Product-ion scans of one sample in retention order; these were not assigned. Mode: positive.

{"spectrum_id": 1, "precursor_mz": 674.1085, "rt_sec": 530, "peak_list": [[117.0941, 87], [177.1128, 73], [233.1784, 63], [403.2544, 79], [670.4581, 239], [670.9614, 339], [671.4620, 346], [671.9630, 152], [672.4683, 98], [674.1087, 1000]]}

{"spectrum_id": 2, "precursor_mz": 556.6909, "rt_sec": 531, "peak_list": [[133.0861, 275], [222.9057, 488], [233.1695, 289], [240.9176, 373], [286.9120, 268], [308.9036, 310], [389.2522, 408], [406.2153, 272], [505.3446, 268], [556.6918, 1000]]}

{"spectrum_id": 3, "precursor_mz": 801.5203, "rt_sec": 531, "peak_list": [[87.0511, 24], [117.0897, 37], [361.1749, 36], [409.9975, 19], [593.3467, 23], [621.4081, 26], [772.5173, 23], [793.1647, 25], [799.4681, 24], [801.5219, 1000]]}

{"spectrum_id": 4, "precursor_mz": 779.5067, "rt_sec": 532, "peak_list": [[99.0769, 22], [117.0923, 20], [331.2049, 28], [447.2888, 22], [607.3397, 22], [722.4919, 19], [750.5063, 24], [750.9916, 20], [751.5023, 19], [779.5070, 1000]]}

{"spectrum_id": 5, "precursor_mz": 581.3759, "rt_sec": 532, "peak_list": [[117.0887, 128], [137.0447, 85], [240.9150, 106], [349.1744, 112], [367.2154, 83], [447.2843, 135], [454.7740, 84], [570.3762, 121], [579.3360, 124], [581.3735, 1000]]}

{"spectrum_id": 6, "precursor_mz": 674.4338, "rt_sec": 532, "peak_list": [[117.0879, 83], [166.0908, 77], [583.3266, 92], [670.4578, 78], [670.9501, 331], [671.4443, 106], [671.7363, 113], [671.9439, 139], [672.4619, 80], [674.4310, 1000]]}

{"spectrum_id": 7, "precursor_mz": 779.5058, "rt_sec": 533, "peak_list": [[108.0848, 25], [117.0526, 18], [117.0883, 38], [161.0751, 20], [251.1787, 20], [433.2342, 20], [491.2881, 22], [750.5030, 20], [750.9991, 33], [779.5046, 1000]]}

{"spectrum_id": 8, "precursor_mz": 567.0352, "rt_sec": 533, "peak_list": [[158.9617, 126], [226.9544, 126], [261.0246, 104], [284.2819, 130], [294.9355, 115], [389.2438, 173], [461.2753, 109], [479.2799, 118], [564.3405, 149], [567.0321, 1000]]}

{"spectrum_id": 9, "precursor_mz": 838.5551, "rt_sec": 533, "peak_list": [[157.1219, 27], [175.0874, 28], [226.9501, 27], [506.3285, 26], [725.4692, 27], [726.4440, 37], [779.4786, 27], [783.4918, 33], [835.5508, 32], [838.5552, 1000]]}

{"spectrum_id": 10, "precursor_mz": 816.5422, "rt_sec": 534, "peak_list": [[87.0771, 21], [115.0718, 29], [157.1208, 25], [175.1293, 50], [331.2080, 23], [389.2431, 23], [739.4761, 23], [740.4727, 21], [797.5206, 40], [816.5421, 1000]]}

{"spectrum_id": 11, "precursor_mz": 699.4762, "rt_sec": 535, "peak_list": [[115.0737, 18], [313.1958, 12], [389.2505, 13], [447.2938, 18], [505.3297, 20], [621.4218, 19], [674.1138, 17], [697.4603, 10], [697.7915, 10], [699.4758, 1000]]}

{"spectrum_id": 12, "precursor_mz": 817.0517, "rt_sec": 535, "peak_list": [[87.0444, 22], [108.0856, 25], [239.1445, 31], [389.2475, 24], [505.3383, 57], [564.3672, 23], [767.5210, 24], [808.7441, 25], [815.5260, 24], [817.0529, 1000]]}

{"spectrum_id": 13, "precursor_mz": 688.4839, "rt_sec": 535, "peak_list": [[117.0907, 702], [175.1318, 423], [255.1584, 330], [331.2074, 628], [389.2531, 544], [447.2929, 1000], [505.3354, 586], [506.3343, 409], [563.3723, 593], [621.4211, 482]]}

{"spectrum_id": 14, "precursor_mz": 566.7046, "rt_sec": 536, "peak_list": [[158.9652, 260], [184.0984, 218], [226.9528, 479], [227.9535, 251], [364.2377, 233], [366.7232, 249], [395.2569, 215], [460.2691, 212], [564.7093, 327], [566.7015, 1000]]}

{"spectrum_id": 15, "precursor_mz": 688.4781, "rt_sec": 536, "peak_list": [[115.0751, 300], [175.1319, 335], [313.1945, 534], [389.2445, 844], [447.2894, 1000], [505.3297, 742], [563.3670, 582], [621.4074, 398], [622.4200, 286], [679.4532, 278]]}

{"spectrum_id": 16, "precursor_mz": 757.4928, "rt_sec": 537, "peak_list": [[117.0547, 22], [117.0906, 33], [389.2205, 24], [419.2566, 22], [447.2801, 23], [728.4958, 22], [728.9857, 27], [737.4773, 23], [755.4480, 27], [757.4928, 1000]]}

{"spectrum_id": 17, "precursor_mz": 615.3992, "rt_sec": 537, "peak_list": [[100.0845, 84], [115.0745, 78], [133.0826, 84], [329.2406, 198], [363.1944, 86], [393.2028, 94], [447.2930, 99], [563.3724, 92], [612.7040, 91], [615.3987, 1000]]}

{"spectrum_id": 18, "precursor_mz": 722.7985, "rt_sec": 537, "peak_list": [[87.0534, 76], [177.1091, 105], [491.2952, 80], [629.4220, 68], [663.4365, 76], [720.2059, 96], [720.4376, 111], [720.4893, 72], [720.9756, 107], [722.7996, 1000]]}

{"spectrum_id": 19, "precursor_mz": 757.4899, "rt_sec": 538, "peak_list": [[175.1322, 59], [233.1716, 32], [389.2102, 29], [389.2568, 38], [390.2066, 51], [447.2448, 33], [447.2806, 66], [728.4843, 45], [729.4976, 29], [757.4895, 1000]]}

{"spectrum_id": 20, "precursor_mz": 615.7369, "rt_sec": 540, "peak_list": [[117.0921, 107], [166.0949, 83], [329.2409, 406], [330.2440, 103], [360.2049, 77], [389.2519, 68], [447.2901, 60], [476.7889, 63], [563.3700, 103], [615.7363, 1000]]}

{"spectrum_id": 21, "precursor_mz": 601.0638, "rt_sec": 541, "peak_list": [[89.0590, 68], [144.0797, 61], [166.0923, 100], [175.1321, 69], [381.2314, 74], [407.2247, 69], [409.2503, 76], [503.3151, 61], [563.3788, 64], [601.0616, 1000]]}

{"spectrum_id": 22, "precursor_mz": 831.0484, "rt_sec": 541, "peak_list": [[104.0457, 23], [115.0756, 35], [117.0923, 24], [157.1210, 24], [361.1823, 22], [419.2204, 26], [535.2948, 24], [563.3768, 32], [786.1862, 41], [831.0504, 1000]]}

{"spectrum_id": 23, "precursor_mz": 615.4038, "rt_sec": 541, "peak_list": [[117.0877, 106], [329.2422, 264], [371.2421, 105], [389.2251, 102], [389.2542, 114], [447.2920, 131], [563.3858, 101], [613.4470, 96], [613.8937, 96], [615.4052, 1000]]}

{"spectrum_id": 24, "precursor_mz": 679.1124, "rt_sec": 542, "peak_list": [[115.0735, 62], [133.0890, 73], [175.1317, 74], [419.2650, 73], [447.7901, 69], [565.3456, 75], [619.7443, 60], [675.7181, 58], [676.4073, 76], [679.1111, 1000]]}

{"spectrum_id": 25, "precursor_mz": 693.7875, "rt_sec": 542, "peak_list": [[186.1269, 108], [338.1999, 69], [371.2358, 63], [609.3803, 62], [612.4119, 61], [629.3809, 74], [639.0963, 81], [683.4051, 70], [691.4882, 65], [693.7857, 1000]]}

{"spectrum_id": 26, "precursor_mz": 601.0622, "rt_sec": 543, "peak_list": [[99.0788, 90], [322.2081, 74], [329.1969, 93], [329.2413, 79], [344.1920, 88], [364.7227, 71], [371.2464, 77], [373.2535, 78], [389.2464, 112], [601.0608, 1000]]}

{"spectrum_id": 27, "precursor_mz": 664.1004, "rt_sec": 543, "peak_list": [[117.0888, 36], [133.0841, 84], [391.2343, 41], [433.2640, 38], [451.2581, 40], [505.3295, 38], [661.4153, 43], [661.4458, 37], [662.4319, 46], [664.0972, 1000]]}

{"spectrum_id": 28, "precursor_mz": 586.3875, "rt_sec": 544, "peak_list": [[133.0848, 107], [299.1333, 67], [301.1577, 262], [313.1912, 92], [375.1950, 64], [432.7662, 57], [447.2947, 59], [584.3641, 74], [584.8800, 57], [586.3845, 1000]]}

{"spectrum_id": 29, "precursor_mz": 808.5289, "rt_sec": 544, "peak_list": [[103.0398, 27], [117.0892, 44], [175.1332, 40], [186.1197, 28], [389.2429, 33], [447.2855, 36], [505.3305, 30], [779.5241, 32], [780.0300, 45], [808.5303, 1000]]}

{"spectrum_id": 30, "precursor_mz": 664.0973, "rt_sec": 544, "peak_list": [[99.0795, 54], [115.0730, 68], [117.0898, 50], [133.0860, 65], [157.1198, 74], [308.6745, 43], [349.1844, 43], [419.2549, 51], [539.3011, 54], [664.0970, 1000]]}

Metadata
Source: Mus musculus
Mass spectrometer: maXis
Treatment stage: Pre-treatment
Material: feces
Method: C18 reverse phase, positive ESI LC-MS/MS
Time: d1 before treatment
Treatment: 2FL in drinking water
Keywords: Metabolomics
Accession: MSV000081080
